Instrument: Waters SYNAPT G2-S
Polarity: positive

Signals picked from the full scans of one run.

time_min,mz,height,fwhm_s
11.98,502.496,1.3e3,10
11.99,773.438,2.2e3,16
11.99,121.100,1.3e3,43
12.01,540.457,2.8e3,4
12.01,579.391,2.5e3,8
12.01,327.227,2.3e3,23
12.03,308.023,5.2e3,4
12.03,584.482,4.2e3,5
12.03,208.031,4.1e3,4
12.03,707.412,2.5e3,16
12.03,667.424,2.5e3,22
12.03,398.266,2.5e3,12
12.03,383.201,2.4e3,4
12.03,383.238,2.2e3,27
12.03,311.194,1.7e3,8
12.03,483.218,1.5e3,14
12.03,367.259,1.3e3,9
12.04,104.106,3.1e3,7
12.04,341.772,2.6e3,10
12.04,413.228,1.8e3,14
12.04,569.370,1.6e3,4
12.04,617.307,1.6e3,24
12.04,342.448,1.5e3,8
12.04,774.435,1.2e3,7
12.06,341.195,3.9e3,10
12.06,397.290,3.7e3,5
12.06,619.374,3.1e3,9
12.06,341.641,3.1e3,11
12.06,429.282,2.7e3,11
12.06,341.117,2.0e3,6
12.06,247.239,1.8e3,9
12.06,497.324,1.1e3,9
12.08,341.675,4.3e3,12
12.08,341.980,3.7e3,10
12.08,273.183,3.7e3,4
12.08,773.533,3.6e3,13
12.08,341.923,3.2e3,7
12.08,265.250,3.0e3,16
12.08,395.252,2.8e3,5
12.08,359.313,2.1e3,12
